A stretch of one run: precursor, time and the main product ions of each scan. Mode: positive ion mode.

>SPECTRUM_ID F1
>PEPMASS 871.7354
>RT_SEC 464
| peak_mz | relative abundance |
| ----- | ----- |
| 184.074 | 191 |
| 813.680 | 1000 |
| 871.733 | 129 |

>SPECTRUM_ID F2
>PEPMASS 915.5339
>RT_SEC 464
| peak_mz | relative abundance |
| ----- | ----- |
| 59.064 | 46 |
| 195.036 | 168 |
| 253.087 | 383 |
| 721.500 | 1000 |
| 777.567 | 43 |
| 787.670 | 43 |
| 857.462 | 159 |

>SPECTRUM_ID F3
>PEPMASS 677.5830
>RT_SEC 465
| peak_mz | relative abundance |
| ----- | ----- |
| 59.063 | 232 |
| 579.533 | 189 |
| 617.195 | 26 |
| 677.574 | 1000 |

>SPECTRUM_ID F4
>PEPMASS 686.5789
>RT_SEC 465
| peak_mz | relative abundance |
| ----- | ----- |
| 161.128 | 80 |
| 187.148 | 129 |
| 313.253 | 217 |
| 315.261 | 67 |
| 337.269 | 417 |
| 339.289 | 939 |
| 365.305 | 145 |
| 387.286 | 502 |
| 389.300 | 100 |
| 389.315 | 75 |
| 523.472 | 87 |
| 651.529 | 824 |
| 669.529 | 273 |
| 669.560 | 1000 |

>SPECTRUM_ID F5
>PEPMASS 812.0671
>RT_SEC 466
| peak_mz | relative abundance |
| ----- | ----- |
| 184.073 | 743 |
| 626.582 | 180 |
| 627.576 | 102 |
| 628.591 | 74 |
| 652.600 | 113 |
| 653.603 | 64 |
| 750.577 | 253 |
| 751.575 | 154 |
| 752.585 | 173 |
| 776.595 | 195 |
| 777.600 | 154 |
| 787.663 | 589 |
| 788.666 | 446 |
| 809.645 | 1000 |

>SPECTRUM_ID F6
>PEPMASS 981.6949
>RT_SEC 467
| peak_mz | relative abundance |
| ----- | ----- |
| 184.074 | 150 |
| 787.668 | 1000 |
| 981.687 | 215 |

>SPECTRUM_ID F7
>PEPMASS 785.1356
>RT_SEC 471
| peak_mz | relative abundance |
| ----- | ----- |
| 184.073 | 1000 |
| 185.079 | 53 |

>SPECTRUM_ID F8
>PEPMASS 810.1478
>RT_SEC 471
| peak_mz | relative abundance |
| ----- | ----- |
| 184.074 | 220 |
| 626.583 | 674 |
| 627.586 | 369 |
| 750.573 | 1000 |
| 751.577 | 705 |
| 810.154 | 64 |

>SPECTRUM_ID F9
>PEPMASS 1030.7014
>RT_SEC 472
| peak_mz | relative abundance |
| ----- | ----- |
| 777.591 | 90 |
| 835.662 | 125 |
| 836.665 | 1000 |
| 1030.688 | 299 |

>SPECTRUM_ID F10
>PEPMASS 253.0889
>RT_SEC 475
| peak_mz | relative abundance |
| ----- | ----- |
| 59.064 | 411 |
| 116.969 | 699 |
| 134.980 | 59 |
| 195.037 | 1000 |
| 253.092 | 96 |

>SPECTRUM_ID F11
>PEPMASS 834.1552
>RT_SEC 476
| peak_mz | relative abundance |
| ----- | ----- |
| 184.072 | 90 |
| 612.601 | 32 |
| 631.610 | 30 |
| 632.631 | 38 |
| 651.508 | 21 |
| 651.554 | 30 |
| 775.527 | 41 |
| 777.602 | 34 |
| 804.608 | 24 |
| 804.643 | 20 |
| 827.703 | 21 |
| 829.723 | 26 |
| 831.517 | 29 |
| 834.161 | 1000 |

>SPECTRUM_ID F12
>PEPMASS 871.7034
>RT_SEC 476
| peak_mz | relative abundance |
| ----- | ----- |
| 184.074 | 171 |
| 813.682 | 1000 |

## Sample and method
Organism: Homo sapiens
Study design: Fasted plasma from bipolar disorder patients and healthy controls was profiled by lipidomics after a 7-day diet journaling period. The aim is to find differences in lipid concentrations between bipolar and control subjects while correcting for diet, age, gender and medication.
Run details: clinical group: healthy control; method: positive mode QTOF; material: fasted plasma
Dataset: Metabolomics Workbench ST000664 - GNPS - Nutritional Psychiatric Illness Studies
